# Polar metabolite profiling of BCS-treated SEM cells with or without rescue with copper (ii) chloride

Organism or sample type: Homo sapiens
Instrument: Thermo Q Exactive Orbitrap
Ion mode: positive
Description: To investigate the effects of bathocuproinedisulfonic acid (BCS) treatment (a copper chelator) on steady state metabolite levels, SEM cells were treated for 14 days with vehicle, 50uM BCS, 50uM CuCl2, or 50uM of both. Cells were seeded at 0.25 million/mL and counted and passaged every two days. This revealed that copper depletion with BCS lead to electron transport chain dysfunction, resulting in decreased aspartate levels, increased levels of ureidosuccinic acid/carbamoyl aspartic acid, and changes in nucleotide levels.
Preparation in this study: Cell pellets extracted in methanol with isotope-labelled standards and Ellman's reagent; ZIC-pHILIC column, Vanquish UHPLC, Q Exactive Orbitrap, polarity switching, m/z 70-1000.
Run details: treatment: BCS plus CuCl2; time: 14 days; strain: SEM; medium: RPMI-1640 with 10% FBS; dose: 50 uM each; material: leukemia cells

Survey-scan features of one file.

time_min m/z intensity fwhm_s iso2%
1.87 780.546 3.6e6 12 -
1.87 838.621 3.3e6 13 -
1.87 768.582 3.1e6 13 -
1.87 84.620 2.7e6 13 -
1.87 81.394 2.7e6 13 -
1.87 770.597 2.3e6 10 -
1.87 718.533 2.1e6 15 -
1.87 800.609 2.1e6 16 -
1.87 766.566 2.0e6 9 -
1.87 87.510 2.0e6 13 -
1.87 716.554 1.9e6 12 -
1.87 822.631 1.7e6 13 -
1.87 84.284 1.6e6 12 -
1.87 401.205 1.5e6 12 -
1.87 798.593 1.4e6 15 -
1.87 690.536 1.2e6 13 -
1.87 692.552 1.2e6 16 -
1.87 81.505 1.1e6 10 -
1.87 441.125 8.7e5 10 -
1.87 742.570 8.4e5 12 -
1.87 817.645 8.2e5 20 -
1.87 352.320 7.0e5 10 -
1.90 760.577 1.1e8 16 14
1.90 788.608 6.1e7 16 12
1.90 393.285 5.5e7 10 4
1.90 163.075 2.8e7 15 -
1.90 376.258 2.4e7 10 3
1.90 434.311 1.3e7 10 4
1.90 343.153 1.0e7 10 4
1.90 718.569 6.8e6 13 30
1.90 360.179 5.6e6 10 -
1.90 84.508 5.4e6 15 -
1.90 774.592 5.1e6 16 13
1.90 470.067 3.7e6 10 -
1.90 744.586 3.4e6 15 -
1.90 704.518 3.2e6 12 -
1.90 772.614 3.1e6 17 -
1.90 87.623 2.5e6 15 -
1.90 352.159 1.9e6 9 -
1.90 821.620 1.7e6 12 -
